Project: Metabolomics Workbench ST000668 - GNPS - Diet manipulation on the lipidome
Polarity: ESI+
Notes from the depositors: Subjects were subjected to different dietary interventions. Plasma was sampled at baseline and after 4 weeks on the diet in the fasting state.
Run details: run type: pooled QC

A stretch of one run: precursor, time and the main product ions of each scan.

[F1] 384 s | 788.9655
mz,intensity
125.005,1
184.071,27
185.075,5
186.076,2
478.337,2
526.319,1
600.488,1
758.561,4
759.565,3
782.560,40
783.564,100

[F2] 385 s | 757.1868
mz,intensity
124.998,1
184.072,100
185.075,5
733.548,1
754.535,1
755.105,1
755.543,1
755.597,7

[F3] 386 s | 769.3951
mz,intensity
184.072,25
185.075,7
186.077,4
579.529,6
580.534,48
597.479,2
721.470,3
752.545,3
758.561,23
759.567,4
760.569,6
761.573,100

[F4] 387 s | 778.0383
mz,intensity
184.071,12
185.075,1
478.326,4
479.326,1
502.325,5
503.331,2
575.498,3
579.530,16
580.531,100
597.477,7
721.472,8
752.545,4
758.563,50
759.562,10
760.567,8
761.571,56
762.581,2
769.580,25

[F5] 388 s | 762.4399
mz,intensity
184.072,75
185.075,32
186.077,34
187.080,7
313.273,6
599.500,100
740.519,86
760.138,4

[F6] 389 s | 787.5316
mz,intensity
184.072,62
185.075,21
186.077,15
187.080,2
761.574,6
762.578,100
785.069,3

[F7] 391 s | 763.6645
mz,intensity
184.072,8
185.075,3
186.077,4
187.079,1
575.499,100
716.517,66

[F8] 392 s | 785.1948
mz,intensity
86.097,2
124.999,4
184.073,100
184.960,1
185.075,22
186.076,2
763.582,2
783.066,7

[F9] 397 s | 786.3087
mz,intensity
124.999,2
184.073,100
185.076,29
186.077,10
746.565,10
784.066,6

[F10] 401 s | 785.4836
mz,intensity
86.097,2
125.000,5
184.073,100
184.850,2
184.960,4
185.075,30
385.274,2
732.605,2
748.530,6
783.069,15

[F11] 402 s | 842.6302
mz,intensity
184.072,20
758.566,16
784.582,100
811.599,25
816.587,36
842.632,23

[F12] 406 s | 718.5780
mz,intensity
184.072,38
185.076,1
279.266,1
337.272,19
364.260,8
417.371,1
445.366,5
460.284,1
559.506,5
577.515,3
682.513,1
700.524,38
718.574,100

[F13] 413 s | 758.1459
mz,intensity
124.999,1
184.073,100
185.075,2
744.587,89
756.136,1

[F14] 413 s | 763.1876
mz,intensity
124.999,2
184.073,100
185.076,27
186.077,14
760.141,1
761.584,1

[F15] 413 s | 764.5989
mz,intensity
124.999,1
184.073,49
185.076,19
186.077,15
187.080,2
579.534,5
623.530,1
705.494,1
760.584,1
761.148,1
761.576,1
762.125,1
762.587,68
764.594,100

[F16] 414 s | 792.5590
mz,intensity
184.073,80
600.500,5
651.532,73
724.492,5
762.589,4
763.588,8
764.586,11
783.620,100
784.577,2
790.053,2

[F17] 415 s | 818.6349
mz,intensity
124.999,1
184.073,74
760.582,70
810.597,100

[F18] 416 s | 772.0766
mz,intensity
124.999,2
184.072,100
185.075,5
186.077,1
337.272,2
390.275,1
577.515,4
585.522,5
599.501,2
718.548,5
723.492,2
724.492,2
726.539,20
748.580,71
760.579,17
761.582,14
762.581,1
770.105,1

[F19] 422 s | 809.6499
mz,intensity
184.073,32
626.516,1
750.508,2
786.596,7
791.634,1
806.573,7
807.059,1
809.643,100

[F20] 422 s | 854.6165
mz,intensity
184.072,19
786.594,1
787.593,1
809.581,4
809.648,16
810.594,2
811.598,1
812.603,2
820.617,100
832.581,1
837.613,1
854.624,12

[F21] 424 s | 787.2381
mz,intensity
86.097,3
124.999,7
184.072,100
184.850,2
184.863,1
184.959,5
185.075,22
524.366,2
525.370,2
604.532,1
627.530,3
768.564,3
784.070,3
785.077,10

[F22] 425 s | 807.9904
mz,intensity
125.000,2
184.072,70
185.075,9
525.371,1
603.528,2
625.514,6
749.505,7
786.595,40
787.600,100
788.604,9

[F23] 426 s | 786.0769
mz,intensity
86.097,2
125.000,5
184.073,100
184.849,2
184.864,2
184.960,5
185.066,3
185.166,2
185.791,1
502.327,1
506.358,1
524.369,4
603.532,1
783.604,1
784.079,13

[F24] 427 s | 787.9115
mz,intensity
86.097,2
125.000,6
184.072,100
184.850,2
184.864,2
184.960,5
185.075,29
186.076,1
187.093,1
503.330,1
524.367,2
525.371,3
604.534,2
785.080,16

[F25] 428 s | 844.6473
mz,intensity
184.072,33
786.597,100
836.612,96
844.644,25

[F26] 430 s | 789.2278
mz,intensity
184.073,100
185.076,28
186.077,16
774.597,33
787.077,3

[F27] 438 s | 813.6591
mz,intensity
86.097,2
125.000,4
184.073,100
184.960,3
185.076,29
385.274,1
524.370,2
525.371,2
776.571,5
811.012,14

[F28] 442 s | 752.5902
mz,intensity
184.073,19
203.178,4
269.224,3
294.314,3
307.299,4
361.273,100
392.292,59
466.326,2
484.280,8
611.537,35
734.544,4
746.603,80
750.139,2

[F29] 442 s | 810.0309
mz,intensity
184.073,52
781.612,2
794.602,46
800.613,100

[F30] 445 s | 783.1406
mz,intensity
184.073,30
185.076,2
253.252,2
296.294,2
327.288,2
579.533,100
720.557,13
762.594,3
765.638,3

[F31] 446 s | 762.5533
mz,intensity
86.097,2
124.999,4
184.073,100
184.850,2
184.864,1
184.960,5
185.071,3
185.166,2
185.865,2
186.077,1
492.342,2
510.353,4
579.531,1
760.157,13

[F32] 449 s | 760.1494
mz,intensity
124.999,2
184.073,100
185.075,6
742.625,1
758.169,2

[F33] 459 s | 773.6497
mz,intensity
184.073,32
755.639,1
762.596,11
771.175,1
773.643,100

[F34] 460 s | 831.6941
mz,intensity
184.072,40
628.534,1
649.627,2
666.638,1
667.637,4
752.520,3
773.621,2
773.647,3
793.651,2
799.676,2
811.589,8
811.663,100
829.571,1
829.675,29
831.688,52

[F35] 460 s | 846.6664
mz,intensity
184.072,56
185.075,1
628.530,2
649.628,3
667.637,3
667.663,1
752.528,3
771.608,2
772.620,1
773.645,11
788.612,97
793.648,3
799.670,2
811.595,15
811.664,100
813.682,1
829.673,32
831.686,94

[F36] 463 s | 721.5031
mz,intensity
59.063,5
184.072,2
369.351,1
370.353,1
439.201,1
495.261,3
551.327,3
579.534,1
580.534,9
607.387,4
663.447,10
685.432,16
685.561,1
721.505,100

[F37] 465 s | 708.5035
mz,intensity
203.178,3
287.239,4
337.271,7
338.274,9
339.287,31
340.292,11
341.294,7
361.269,4
369.350,45
413.266,16
495.262,13
551.326,19
603.525,48
607.387,24
621.532,7
625.516,9
638.557,24
638.617,4
643.530,12
660.547,22
663.449,63
708.508,100

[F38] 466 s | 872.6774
mz,intensity
184.072,7
638.581,11
762.571,22
763.599,6
814.627,52
821.645,100

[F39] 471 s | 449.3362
mz,intensity
59.063,100
149.023,31
167.033,12
191.070,7
198.971,2
209.082,4
216.976,5
241.018,1
258.040,4
259.022,1
262.250,3
279.157,8
365.324,2
383.146,2
383.296,1
383.330,88
391.283,45
419.308,1
436.340,52
436.391,3
449.337,40

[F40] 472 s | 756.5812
mz,intensity
135.120,3
149.023,35
167.035,9
184.073,13
191.070,5
209.080,10
279.156,8
337.269,3
339.289,56
367.317,4
369.348,7
370.357,4
371.357,3
391.283,36
392.289,24
418.302,3
462.311,3
589.554,13
591.508,2
730.572,100
730.615,5
756.589,29

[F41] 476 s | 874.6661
mz,intensity
184.073,26
185.076,1
339.289,2
363.286,1
369.351,8
413.263,3
558.483,1
603.526,1
625.510,3
627.532,5
645.543,2
662.566,4
667.599,1
749.503,5
787.591,1
787.666,8
808.579,69
809.641,1
815.623,1
816.641,3
816.687,4
874.662,100

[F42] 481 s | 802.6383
mz,intensity
184.072,23
185.075,3
186.077,1
219.174,1
744.586,1
789.667,1
790.667,48
800.071,1
802.641,100

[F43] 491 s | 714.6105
mz,intensity
135.117,2
147.116,3
161.134,3
243.208,2
262.252,9
293.209,6
311.221,4
311.292,6
367.336,5
369.350,100
370.351,3
581.538,9
584.576,5
602.584,42
603.530,26
620.594,10
661.550,7
679.561,7
696.589,77
696.641,24
697.577,2
714.601,24

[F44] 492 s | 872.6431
mz,intensity
184.073,9
185.076,1
311.221,1
311.292,1
369.350,32
370.354,1
581.535,2
602.584,9
603.531,5
620.593,2
661.551,2
667.592,2
679.562,2
689.582,4
696.588,17
696.645,6
697.580,2
714.601,12
813.570,17
813.673,1
814.682,32
872.647,100

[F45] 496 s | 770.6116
mz,intensity
59.064,5
147.114,2
161.130,1
175.144,1
184.072,14
199.130,3
215.179,1
219.206,1
235.240,2
243.213,3
287.270,2
369.350,100
553.458,17
567.512,2
576.411,2
576.530,50
584.470,4
584.502,15
625.458,5
625.527,21
625.617,1
770.602,92

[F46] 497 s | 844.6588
mz,intensity
184.074,21
185.075,2
186.075,1
199.134,1
257.229,1
287.277,1
369.351,50
419.366,1
553.457,14
567.470,1
576.409,2
576.462,1
576.532,26
584.505,11
625.454,3
625.529,12
711.529,2
770.602,100
770.672,1
785.543,2
786.602,27
786.652,2

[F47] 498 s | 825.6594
mz,intensity
184.072,9
640.594,17
642.599,2
764.587,29
765.589,1
766.593,6
801.676,5
823.660,100
825.658,94

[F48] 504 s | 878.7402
mz,intensity
184.073,30
185.075,8
277.218,7
369.350,89
370.353,14
391.282,7
413.265,13
467.408,6
549.483,19
550.624,100
561.445,9
587.462,11
615.497,13
628.544,14
696.587,27
714.600,29
719.578,13
737.552,7
737.615,56
755.542,8
755.625,75
843.708,33

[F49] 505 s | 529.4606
mz,intensity
57.069,13
59.064,6
71.085,4
131.084,12
133.098,16
135.116,23
135.122,5
147.041,30
147.054,10
147.114,37
149.132,13
161.136,12
165.054,38
219.211,9
221.119,96
243.210,13
259.167,64
259.242,20
369.322,28
369.348,93
473.392,38
529.458,100

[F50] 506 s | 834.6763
mz,intensity
184.072,7
361.274,1
369.349,1
474.369,1
529.457,2
579.532,5
642.595,1
651.528,1
693.618,1
694.557,1
775.519,1
784.579,22
790.624,19
799.666,1
834.674,100

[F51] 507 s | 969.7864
mz,intensity
59.063,4
277.214,3
463.346,2
489.355,4
575.500,17
577.513,2
587.463,9
589.481,9
613.480,14
615.495,8
745.594,16
784.581,3
790.632,2
834.599,5
834.673,50
851.704,8
869.717,28
870.683,5
870.730,6
904.621,2
904.752,100
969.779,89

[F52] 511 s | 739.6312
mz,intensity
59.063,19
295.229,1
369.350,21
630.619,1
663.563,3
698.603,10
706.570,2
706.680,6
708.623,1
726.545,2
726.636,57
739.630,100

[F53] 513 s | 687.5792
mz,intensity
147.116,3
161.131,5
175.147,4
189.163,2
219.209,2
229.192,2
243.210,4
247.242,3
259.245,2
277.219,6
287.271,3
295.228,20
319.218,3
369.351,100
370.356,9
371.360,5
477.449,4
645.632,3
663.455,5
663.566,65
665.581,9
687.571,12

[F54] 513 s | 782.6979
mz,intensity
102.128,2
184.073,15
301.219,1
319.229,2
335.215,4
359.216,4
369.349,32
370.352,8
663.571,5
664.585,1
669.561,2
687.574,4
701.309,2
703.560,100
705.573,1
709.616,2
722.603,11
726.653,1
727.558,23
727.639,99
782.692,7

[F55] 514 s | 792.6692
mz,intensity
184.072,27
319.232,2
335.219,2
359.216,3
369.352,24
370.352,5
493.390,13
519.405,3
577.520,2
599.493,4
603.539,4
663.566,4
687.571,4
703.559,82
722.606,10
723.494,2
725.289,2
727.562,31
727.639,86
782.562,100
782.699,11
792.666,30

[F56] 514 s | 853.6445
mz,intensity
184.072,15
654.610,14
778.602,30
815.691,5
827.684,4
837.677,100
838.684,1
841.709,37

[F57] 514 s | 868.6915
mz,intensity
184.072,15
185.076,2
654.612,12
670.589,2
778.601,23
783.580,1
794.580,4
815.689,4
827.684,1
827.708,1
837.672,100
838.667,1
840.699,1
841.704,35
853.671,87

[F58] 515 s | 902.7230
mz,intensity
184.072,37
293.209,2
507.391,1
575.493,6
603.458,3
605.475,3
629.471,4
631.492,2
654.610,12
778.604,29
794.568,5
810.590,2
815.692,21
827.693,4
837.676,100
838.681,3
841.708,39
851.677,3
853.677,89
867.693,4
868.672,24
885.713,4

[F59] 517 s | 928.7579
mz,intensity
391.283,2
436.340,3
478.387,9
491.368,1
531.406,2
533.418,1
575.499,7
577.515,2
599.499,2
601.515,6
603.526,1
611.463,4
613.480,3
629.474,3
630.388,2
630.476,2
631.484,4
637.477,3
875.708,5
893.718,13
911.726,4
928.748,100

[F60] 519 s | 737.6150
mz,intensity
59.063,33
88.112,1
250.249,2
252.270,1
262.251,27
264.267,10
280.267,6
282.280,2
369.347,2
370.355,3
579.525,4
600.599,1
612.595,5
630.478,5
630.612,82
720.570,1
735.272,2
737.613,100
